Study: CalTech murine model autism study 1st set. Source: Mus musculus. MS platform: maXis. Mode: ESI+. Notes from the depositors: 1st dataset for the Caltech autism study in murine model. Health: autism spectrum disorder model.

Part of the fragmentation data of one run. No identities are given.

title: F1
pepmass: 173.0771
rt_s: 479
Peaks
(90.9458 7) (124.9903 9) (131.9284 9) (132.9282 10)
(140.8930 7) (149.9417 9) (150.0120 8) (151.0047 10)
(155.9704 6) (173.0752 100)

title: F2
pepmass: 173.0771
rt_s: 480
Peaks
(113.9355 5) (131.9315 8) (133.9288 7) (139.9598 4)
(150.0138 10) (150.9370 6) (150.9676 16) (151.9506 7)
(152.0713 12) (152.9616 6) (154.9495 11) (165.9740 8)
(167.9485 8) (173.0795 100)

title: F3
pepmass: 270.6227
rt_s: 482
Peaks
(83.0175 53) (98.9716 60) (118.9200 93) (127.0456 40)
(154.9402 53) (167.9591 60) (176.0498 51) (184.0374 60)
(190.9703 82) (194.9833 62) (195.0768 38) (203.9908 62)
(209.1483 40) (210.9678 64) (214.9629 56) (218.1972 51)
(228.9763 100) (245.2196 44) (253.9777 73) (254.2833 80)
(267.0898 42) (269.0493 42)

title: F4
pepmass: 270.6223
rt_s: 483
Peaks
(93.0230 35) (115.9760 33) (118.9165 53) (132.9853 46)
(136.9286 100) (138.9268 27) (140.9284 30) (152.9935 32)
(154.9375 42) (159.0481 30) (172.9529 28) (183.1328 23)
(190.9592 45) (191.1436 22) (198.8548 24) (207.9922 26)
(208.0231 38) (209.0780 22) (219.9941 23) (228.9680 46)
(237.9781 25) (261.8813 21)

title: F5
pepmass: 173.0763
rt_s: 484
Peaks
(90.9460 6) (105.9681 6) (112.0080 4) (131.9262 18)
(132.9586 15) (137.9650 12) (149.9595 21) (150.9601 10)
(151.0520 10) (151.9307 8) (154.9629 17) (173.0769 100)

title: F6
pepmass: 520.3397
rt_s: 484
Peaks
(133.0841 12) (157.0309 9) (184.0713 100) (186.0813 13)
(203.0189 11) (204.7828 12) (274.8257 10) (293.8440 10)
(304.1154 9) (334.3499 14) (362.2696 12) (367.0496 10)
(400.3628 11) (409.0519 14) (433.7302 9) (439.9293 9)
(462.8041 11) (467.5281 9) (498.4912 10) (502.2404 10)
(507.9881 14) (520.3458 69)

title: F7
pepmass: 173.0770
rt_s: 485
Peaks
(86.0952 5) (87.9286 7) (90.9026 15) (110.9740 6)
(113.0740 6) (116.9249 6) (121.9784 6) (129.9402 7)
(131.9286 7) (132.8883 7) (132.9576 6) (133.9255 7)
(146.9992 10) (149.9387 9) (150.9718 5) (154.9571 7)
(173.0771 100)

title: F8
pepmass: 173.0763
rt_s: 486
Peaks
(131.9283 42) (133.9284 8) (149.9350 14) (153.9499 7)
(155.9757 11) (167.9876 12) (169.9760 8) (173.0777 100)

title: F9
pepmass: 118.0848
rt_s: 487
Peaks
(85.0060 9) (101.0560 5) (118.0844 100)

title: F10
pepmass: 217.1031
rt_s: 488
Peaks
(98.9696 7) (135.9258 6) (136.8804 5) (140.0016 10)
(148.9892 12) (149.9585 6) (151.9368 5) (152.9355 8)
(153.9360 6) (157.0300 6) (158.0130 10) (163.0258 5)
(174.9538 6) (174.9890 7) (175.9605 7) (176.9313 12)
(182.0697 6) (187.1271 7) (188.0246 5) (194.9826 7)
(198.9093 9) (217.1021 100)

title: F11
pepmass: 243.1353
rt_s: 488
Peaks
(117.0685 14) (118.9435 7) (165.1285 6) (177.9555 7)
(200.9678 6) (201.1072 12) (208.9686 9) (212.2003 7)
(218.9815 8) (220.0221 12) (228.8747 9) (243.1366 100)

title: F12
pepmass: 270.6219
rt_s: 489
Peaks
(93.0688 10) (118.9178 100) (136.9280 87) (139.9814 12)
(148.0764 12) (148.9740 13) (154.9394 42) (161.0667 16)
(169.0186 13) (172.9533 38) (175.9498 12) (185.9418 10)
(192.9537 34) (194.9617 18) (210.9662 23) (215.9558 11)
(222.0956 10) (224.9313 10) (228.9714 29) (229.0142 15)
(240.9100 12) (253.1431 11)

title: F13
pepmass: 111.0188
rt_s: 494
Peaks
(77.9971 26) (87.0034 100) (88.0015 43) (89.0014 23)
(91.0065 8) (92.9986 8) (96.0079 48) (97.0083 83)
(98.0085 25) (99.0128 35) (99.9565 10) (100.0129 32)
(106.0160 16) (108.0121 8) (109.0154 20)

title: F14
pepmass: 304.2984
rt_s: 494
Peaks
(91.0520 8) (92.0586 3) (181.9306 4) (184.8987 3)
(184.9793 3) (212.2374 25) (213.2324 3) (213.8687 6)
(220.9376 5) (234.7965 6) (249.9034 3) (254.9502 4)
(261.9700 4) (270.0011 3) (276.9452 5) (284.2656 5)
(304.2959 100)

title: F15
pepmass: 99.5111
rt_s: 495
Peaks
(87.0018 88) (88.0048 100) (96.0208 42) (97.0086 78)

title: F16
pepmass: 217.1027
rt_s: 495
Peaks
(98.9745 11) (133.9276 27) (139.9977 8) (150.9704 10)
(152.8973 13) (153.9375 9) (155.9729 8) (156.9536 10)
(158.0067 11) (161.1123 8) (173.9766 8) (174.8961 10)
(174.9530 9) (174.9926 9) (176.9485 13) (185.1032 12)
(187.0133 11) (193.9775 8) (195.0153 7) (195.0494 12)
(207.0964 16) (217.1017 100)

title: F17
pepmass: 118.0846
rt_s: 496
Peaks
(76.0354 10) (98.9745 12) (107.0176 8) (118.0849 100)

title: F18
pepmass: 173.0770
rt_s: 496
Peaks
(125.9644 8) (130.9587 9) (131.9275 18) (131.9519 9)
(132.9562 7) (134.9943 8) (138.9985 8) (139.9733 10)
(141.0406 17) (149.9585 14) (150.9313 8) (152.0302 8)
(155.9734 6) (166.9482 11) (167.9715 10) (170.0728 9)
(173.0760 100)

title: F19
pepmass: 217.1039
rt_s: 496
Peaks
(131.0841 10) (133.9298 23) (140.0034 8) (140.0650 9)
(142.9547 6) (149.0148 8) (151.9395 16) (153.9158 6)
(157.1638 7) (164.9720 5) (171.9409 8) (174.8943 8)
(174.9536 12) (176.9508 7) (176.9746 6) (191.9497 5)
(192.9108 7) (192.9726 7) (194.9604 9) (210.9835 8)
(211.0116 8) (217.1039 100)

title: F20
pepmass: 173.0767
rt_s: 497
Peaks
(90.9034 9) (113.9850 6) (131.9284 29) (132.9251 7)
(137.9626 7) (137.9803 12) (147.9631 12) (149.9394 6)
(151.9387 6) (153.9546 16) (155.9677 9) (173.0786 100)

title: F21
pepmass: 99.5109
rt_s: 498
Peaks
(87.0033 100) (88.0075 32) (88.1014 35) (90.9466 15)
(97.0102 92) (97.0320 21)

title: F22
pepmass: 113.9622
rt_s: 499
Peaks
(81.9954 18) (90.9468 34) (90.9997 17) (99.0045 48)
(113.9629 100)

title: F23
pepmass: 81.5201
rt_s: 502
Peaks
(76.5142 11) (79.0168 100)

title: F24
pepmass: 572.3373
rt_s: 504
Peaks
(104.1062 5) (114.0367 5) (184.0721 9) (221.1339 5)
(235.9126 5) (279.2137 5) (296.2386 10) (322.2543 80)
(323.2543 8) (341.2723 5) (373.9255 5) (425.2815 67)
(426.2899 14) (459.2390 5) (497.3066 4) (497.5704 6)
(537.9815 4) (540.6213 4) (558.1939 7) (570.2614 5)
(570.3599 9) (572.3356 100)

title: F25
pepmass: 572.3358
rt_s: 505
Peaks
(99.0096 4) (104.1058 20) (133.0996 6) (245.2308 5)
(281.0212 4) (313.2693 10) (313.9745 5) (322.2551 70)
(323.2579 7) (425.2827 78) (426.2851 13) (427.2722 8)
(496.3159 4) (497.3046 5) (518.3261 7) (527.9912 8)
(528.5276 5) (533.0809 5) (555.2866 6) (565.7908 5)
(570.2675 21) (572.3326 100)

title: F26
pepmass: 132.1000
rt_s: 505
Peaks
(74.9341 11) (86.0945 100) (88.9991 13) (92.8986 8)
(97.0019 9) (104.0072 10) (108.9615 10) (111.0218 21)
(113.0054 7) (121.9494 4) (132.0998 63)

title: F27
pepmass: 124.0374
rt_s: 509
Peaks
(78.0299 1) (80.0455 3) (84.9578 1) (97.9269 1)
(99.9447 1) (100.9418 2) (109.9420 2) (113.9605 4)
(116.9713 1) (124.0380 100)

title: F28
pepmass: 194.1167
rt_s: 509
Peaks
(89.0584 5) (109.0611 12) (116.9534 12) (126.9716 8)
(132.9507 11) (135.0430 8) (151.0947 9) (152.9476 16)
(158.0481 11) (166.0969 8) (167.1175 9) (169.9467 8)
(169.9816 10) (171.0289 10) (171.9870 11) (174.9631 8)
(187.9771 12) (194.1147 100)

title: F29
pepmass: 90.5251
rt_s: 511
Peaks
(77.9936 11) (78.9985 5) (79.0165 16) (82.9938 7)
(87.0032 100) (88.0034 68) (88.0227 21) (88.9994 8)

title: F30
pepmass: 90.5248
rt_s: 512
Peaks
(78.9988 33) (79.0186 32) (87.0037 87) (88.0037 100)

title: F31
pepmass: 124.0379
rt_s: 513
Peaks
(90.0125 2) (99.9466 1) (100.9455 2) (113.9602 8)
(117.9519 1) (124.0381 100)

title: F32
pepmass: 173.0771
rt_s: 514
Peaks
(90.9458 5) (125.9569 4) (131.0836 8) (131.9261 13)
(133.0044 6) (133.9191 4) (143.9852 9) (147.9957 10)
(151.9718 7) (154.9635 4) (168.8845 8) (173.0765 100)

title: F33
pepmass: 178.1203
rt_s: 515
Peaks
(78.9227 14) (97.9933 13) (98.9733 9) (119.0422 9)
(120.0514 6) (135.0222 9) (135.9252 25) (136.9304 9)
(137.9200 13) (144.9786 9) (147.0490 11) (147.9986 7)
(152.9762 9) (153.9352 5) (155.9720 6) (178.1214 100)

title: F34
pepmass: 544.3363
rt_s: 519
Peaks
(104.1049 54) (146.9819 11) (154.9511 9) (184.0729 25)
(339.2902 29) (386.4779 10) (393.9934 8) (395.9876 11)
(411.0238 14) (437.2435 10) (451.4933 8) (485.2672 57)
(486.2644 9) (498.4985 29) (498.9875 12) (507.5053 25)
(510.0025 13) (528.1580 8) (541.3452 11) (541.8264 11)
(542.5740 10) (544.3418 100)

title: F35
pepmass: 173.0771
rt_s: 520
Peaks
(130.9309 8) (131.9284 15) (132.9510 11) (143.9796 14)
(153.9564 12) (153.9845 9) (171.0564 9) (173.0776 100)

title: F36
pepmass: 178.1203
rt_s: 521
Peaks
(119.0473 14) (135.9237 14) (140.9951 15) (178.1207 100)

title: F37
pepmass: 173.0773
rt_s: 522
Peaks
(84.9573 4) (113.0627 17) (130.0555 11) (130.9411 13)
(131.9288 17) (132.0048 9) (135.9749 6) (137.9244 7)
(140.9946 10) (150.8999 8) (150.9568 11) (150.9770 8)
(154.0415 7) (155.9626 11) (157.0745 10) (163.9741 17)
(167.9638 11) (173.0775 100)

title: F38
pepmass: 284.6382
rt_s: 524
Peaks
(118.9167 15) (128.9820 15) (136.9292 100) (138.9364 13)
(143.9747 14) (172.9481 45) (188.1245 17) (190.8761 17)
(198.9598 18) (201.0596 30) (201.1206 18) (210.9681 29)
(213.8869 16) (218.8710 17) (233.9073 42) (243.1306 15)
(259.8951 57) (260.9077 18) (261.8628 20) (261.8931 25)
(264.9779 15) (281.8405 15)

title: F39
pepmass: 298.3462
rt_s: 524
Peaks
(154.9418 3) (155.9729 4) (157.0109 3) (158.1900 7)
(184.2063 3) (186.2194 9) (200.8448 4) (201.8704 3)
(212.9120 3) (220.9815 3) (232.8747 3) (239.1499 4)
(239.8685 5) (241.9824 3) (250.8903 3) (263.1461 3)
(274.1248 6) (276.9355 4) (281.1778 4) (296.3116 3)
(296.7275 3) (298.3491 100)

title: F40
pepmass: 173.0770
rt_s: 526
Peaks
(128.9222 6) (130.9902 9) (131.0607 5) (131.9276 18)
(132.0064 9) (149.9430 9) (149.9644 6) (150.9741 7)
(151.9451 7) (173.0753 100)

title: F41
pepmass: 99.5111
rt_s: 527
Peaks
(74.9359 14) (76.9319 26) (79.0000 30) (87.0034 75)
(88.0033 100) (88.0229 22) (88.1083 23) (96.0013 30)
(97.0087 56)

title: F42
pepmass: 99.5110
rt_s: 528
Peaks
(77.9964 17) (78.9957 17) (79.0153 33) (82.9826 22)
(84.9916 20) (87.0049 45) (88.0024 63) (88.9982 12)
(93.0014 14) (96.0094 58) (97.0089 100) (97.0733 15)
(98.0051 37)

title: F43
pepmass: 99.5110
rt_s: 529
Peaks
(74.9328 12) (78.9971 18) (79.9953 18) (84.9931 21)
(87.0026 41) (88.0034 100) (96.0100 8) (97.0083 53)
(97.9997 21)

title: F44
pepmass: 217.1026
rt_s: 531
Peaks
(133.9281 16) (136.9542 8) (151.9363 10) (174.9055 10)
(174.9694 7) (176.9918 4) (192.9658 8) (193.9520 5)
(194.9790 8) (208.8878 5) (211.9813 4) (217.1037 100)

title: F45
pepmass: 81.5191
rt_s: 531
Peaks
(76.4490 14) (76.5002 12) (76.6104 7) (79.0168 100)

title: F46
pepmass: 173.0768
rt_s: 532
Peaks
(82.0231 5) (102.9453 10) (110.9856 16) (131.9889 8)
(132.9307 8) (132.9563 14) (133.9267 10) (137.9677 11)
(139.9755 11) (142.9579 20) (148.9389 9) (149.9382 10)
(151.9380 7) (154.9692 14) (161.1906 13) (173.0753 100)

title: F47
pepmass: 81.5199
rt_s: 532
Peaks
(76.5161 9) (79.0163 100)

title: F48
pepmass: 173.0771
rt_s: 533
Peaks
(90.9461 14) (97.9934 14) (109.9686 13) (125.9628 12)
(131.9451 11) (132.8909 9) (132.9554 11) (133.0279 16)
(133.9290 18) (134.0609 5) (140.9866 9) (142.9471 12)
(146.9050 10) (147.0062 13) (148.9411 11) (149.9426 12)
(154.1214 15) (159.0491 5) (165.0022 14) (173.0760 100)

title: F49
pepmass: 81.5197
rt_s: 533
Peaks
(76.5148 38) (78.7420 16) (79.0153 100) (79.5173 15)

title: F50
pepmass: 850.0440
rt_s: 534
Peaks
(129.0709 7) (164.9598 11) (227.9256 8) (229.0357 8)
(235.9962 7) (236.9548 8) (256.9419 7) (422.8031 7)
(470.8100 8) (524.5844 8) (538.5223 7) (548.2461 9)
(563.9572 11) (576.2453 7) (675.7332 7) (675.9859 9)
(763.7363 7) (777.4508 9) (790.6454 8) (807.7465 11)
(808.0017 100) (809.0109 25)

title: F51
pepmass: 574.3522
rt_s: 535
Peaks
(91.0544 7) (126.9339 6) (181.9193 6) (198.9013 7)
(211.0590 6) (244.9430 6) (264.9929 6) (287.8389 6)
(324.2714 100) (325.2679 14) (335.2223 6) (342.2916 7)
(357.2782 9) (427.2992 64) (428.2976 8) (457.7113 6)
(481.3178 6) (493.1932 7) (534.3140 7) (564.2968 6)
(571.8237 7) (574.3502 87)

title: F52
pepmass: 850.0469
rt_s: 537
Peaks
(93.0689 9) (171.0728 7) (175.9790 8) (257.1320 6)
(297.1233 7) (419.1422 7) (534.6233 7) (543.4139 7)
(543.9597 8) (563.9542 9) (583.9933 7) (588.4963 7)
(662.3796 6) (675.9755 9) (743.6790 7) (754.6921 7)
(808.0026 100) (809.0009 23) (810.0255 7) (831.5093 7)
(846.8778 7) (850.0446 45)

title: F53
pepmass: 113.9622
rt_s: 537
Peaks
(75.9412 13) (80.9938 9) (85.9394 20) (89.9983 18)
(90.8948 21) (94.9938 26) (99.0037 61) (100.0054 16)
(100.9405 17) (101.0073 33) (102.0078 26) (108.0114 13)
(111.0159 27) (113.9625 100)

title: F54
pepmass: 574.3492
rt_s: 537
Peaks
(136.0616 6) (173.0845 6) (202.0076 6) (219.0248 6)
(232.0832 6) (249.0379 11) (324.2696 40) (372.1565 6)
(376.7651 6) (427.2960 43) (428.2959 18) (429.2916 13)
(439.4890 6) (498.1363 11) (499.3158 7) (527.9937 9)
(535.1422 7) (537.9738 6) (539.5006 9) (539.9946 10)
(540.4962 11) (574.3531 100)

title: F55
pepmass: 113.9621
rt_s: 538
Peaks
(82.0043 22) (90.0042 26) (90.9461 16) (99.0023 40)
(99.9460 15) (112.0111 34) (113.9639 100)

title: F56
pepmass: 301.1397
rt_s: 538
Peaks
(136.9276 12) (141.0655 11) (178.9985 9) (184.9384 8)
(192.9114 19) (202.1025 11) (202.9556 9) (227.1053 10)
(234.9139 10) (235.8948 15) (236.8877 15) (259.9376 11)
(261.1591 12) (276.9491 14) (278.8228 10) (279.9684 10)
(284.0441 10) (285.1648 9) (290.9275 9) (291.1410 8)
(299.3478 10) (301.1367 100)

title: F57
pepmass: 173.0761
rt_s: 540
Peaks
(83.0866 12) (83.9266 6) (109.9651 6) (110.0948 12)
(112.9579 9) (118.9393 9) (125.9592 12) (131.9269 28)
(132.9220 7) (132.9558 5) (134.9777 9) (147.0319 8)
(149.9408 15) (149.9599 18) (152.9632 11) (168.0537 13)
(173.0771 100)

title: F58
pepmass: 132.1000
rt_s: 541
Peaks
(86.0941 63) (88.0028 10) (88.9114 5) (90.9466 10)
(100.0146 15) (103.9319 6) (111.0199 33) (112.0155 17)
(117.9590 9) (119.0234 11) (132.1005 100)

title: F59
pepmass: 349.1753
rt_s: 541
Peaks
(124.9661 8) (133.0797 8) (140.8994 11) (163.0180 11)
(176.8972 12) (184.0673 11) (214.9689 12) (226.9545 12)
(236.9321 9) (241.0676 8) (257.9088 8) (267.2377 11)
(275.9780 12) (276.9319 21) (286.9218 14) (291.2281 10)
(305.8912 8) (306.7473 12) (310.9186 14) (314.9331 15)
(322.0016 13) (349.1784 100)

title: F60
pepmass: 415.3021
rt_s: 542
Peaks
(118.9167 8) (140.9975 8) (154.9375 14) (178.1083 11)
(184.9214 7) (195.9642 10) (198.9714 9) (241.9757 8)
(266.8543 7) (307.2771 8) (343.1935 8) (361.4078 10)
(362.2520 10) (363.2638 9) (371.7669 29) (389.2924 15)
(392.2480 12) (392.7742 9) (393.7838 11) (400.2549 7)
(413.4040 7) (415.3025 100)

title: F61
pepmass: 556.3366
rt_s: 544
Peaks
(91.0521 16) (95.0831 14) (127.0897 17) (135.1208 22)
(175.1552 15) (177.1120 19) (211.9436 15) (312.9364 15)
(331.2080 19) (339.3042 20) (384.3425 20) (415.3187 78)
(446.0658 15) (449.7954 16) (491.0973 19) (496.8840 14)
(513.2903 16) (513.3380 14) (534.2846 19) (538.3353 41)
(553.4630 14) (556.3320 100)

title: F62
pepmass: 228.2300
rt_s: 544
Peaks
(90.9764 8) (95.0867 10) (98.9760 12) (115.9633 7)
(126.9524 7) (128.9599 7) (139.9987 8) (143.9950 7)
(145.9492 5) (158.0089 26) (159.0967 10) (162.9909 6)
(163.9391 7) (176.0166 16) (177.1136 7) (181.8766 5)
(184.0766 7) (185.9860 7) (187.9813 9) (190.2114 7)
(204.0218 7) (228.2315 100)

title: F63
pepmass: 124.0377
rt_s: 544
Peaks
(80.0467 6) (96.0687 2) (113.9644 2) (115.9664 2)
(116.9677 2) (120.1029 2) (122.0214 1) (124.0382 100)
